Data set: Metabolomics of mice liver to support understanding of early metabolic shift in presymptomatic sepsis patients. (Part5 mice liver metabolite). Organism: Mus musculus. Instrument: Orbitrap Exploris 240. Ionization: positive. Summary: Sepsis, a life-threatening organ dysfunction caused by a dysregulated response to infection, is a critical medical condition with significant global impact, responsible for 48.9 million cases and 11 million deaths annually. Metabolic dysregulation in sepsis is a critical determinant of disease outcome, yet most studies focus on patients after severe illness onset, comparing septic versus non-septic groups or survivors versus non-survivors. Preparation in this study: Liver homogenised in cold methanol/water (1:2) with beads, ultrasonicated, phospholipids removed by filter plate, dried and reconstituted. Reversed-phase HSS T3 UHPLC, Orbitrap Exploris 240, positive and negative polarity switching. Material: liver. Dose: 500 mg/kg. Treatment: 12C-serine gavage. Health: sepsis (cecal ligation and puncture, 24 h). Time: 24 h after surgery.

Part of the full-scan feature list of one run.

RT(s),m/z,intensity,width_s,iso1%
830,469.296,7.8e4,18,-
830,253.142,7.8e4,129,-
830,521.829,7.4e4,16,-
830,193.159,7.0e4,9,-
830,88.022,6.7e4,35,-
830,229.143,6.2e4,12,-
830,156.102,6.1e4,5,-
831,584.473,2.3e5,7,33
831,218.211,7.5e4,6,-
831,174.962,7.1e4,7,-
831,528.767,6.6e4,9,-
832,136.990,7.0e4,26,-
832,315.134,6.8e4,6,-
833,532.710,8.4e4,11,-
833,113.096,6.7e4,12,-
833,540.447,2.4e5,8,-
833,220.935,7.8e4,4,-
833,521.773,7.8e4,14,-
833,199.133,7.7e4,14,-
833,467.301,6.8e4,11,-
833,464.431,6.6e4,12,-
833,300.290,6.4e4,10,-
833,153.127,6.4e4,13,-
833,332.290,5.8e4,17,-
834,85.101,5.7e4,7,-
835,308.295,1.0e5,7,-
835,237.148,5.7e4,9,-
835,541.450,9.4e4,4,-
835,213.160,7.3e4,56,-
835,183.174,6.1e4,7,-
836,347.125,8.2e4,51,-
836,213.185,7.0e4,10,-
836,518.812,6.0e4,4,-
837,694.496,8.2e4,9,-
837,524.416,7.6e4,3,-
837,267.158,5.9e4,4,-
837,587.868,7.5e4,20,-
837,359.243,7.0e4,36,-
837,612.468,6.8e4,5,-
837,397.272,6.3e4,9,-
837,239.200,6.0e4,4,-
837,239.127,6.0e4,5,-
837,244.227,6.0e4,6,-
838,313.178,6.7e4,14,-
839,496.421,2.8e5,7,27
839,365.303,6.9e4,9,-
839,337.932,6.2e4,18,-
839,153.127,8.0e4,3,-
839,174.962,6.4e4,12,-
839,135.969,5.8e4,6,-
839,206.988,5.7e4,8,-
840,70.073,6.9e4,14,-
840,220.934,6.7e4,4,-
840,190.988,6.5e4,11,-
840,804.489,6.4e4,6,-
840,332.290,5.6e4,5,-
841,521.829,8.5e4,9,-
841,380.337,6.4e4,23,-
841,452.395,2.8e5,8,23
841,359.352,7.8e4,12,-
841,297.242,6.9e4,15,-
841,157.084,6.6e4,9,-
841,207.174,6.2e4,11,-
842,237.185,7.8e4,54,-
842,469.329,7.0e4,26,-
842,73.969,6.4e4,7,-
842,177.112,6.2e4,7,-
842,230.890,5.8e4,5,-
843,320.316,8.9e4,7,-
843,671.236,6.4e4,15,-
843,215.164,6.3e4,8,-
843,394.352,6.6e4,14,-
844,303.289,2.7e5,8,-
844,408.368,2.4e5,8,34
844,564.359,8.9e4,33,-
844,150.113,6.6e4,12,-
844,422.311,6.2e4,14,-
844,85.101,6.2e4,4,-
844,609.881,5.7e4,8,-
845,125.032,7.9e4,33,-
845,489.315,7.6e4,5,-
845,512.416,7.3e4,53,-
845,420.405,7.1e4,7,-
845,568.442,7.0e4,9,-
845,230.183,6.4e4,22,-
845,391.342,8.5e4,7,-
845,143.070,6.9e4,23,-
845,331.889,6.7e4,14,-
845,103.075,6.6e4,32,-
845,288.290,6.0e4,6,-
846,507.793,6.4e5,3,-
846,521.773,5.3e5,3,-
846,548.452,2.6e5,27,38
846,632.277,2.4e5,43,-
846,364.342,1.6e5,8,-
846,181.987,1.3e5,10,-
846,694.495,1.2e5,25,-
846,513.416,9.5e4,6,-
846,148.977,7.6e4,6,-
846,246.863,6.7e4,5,-
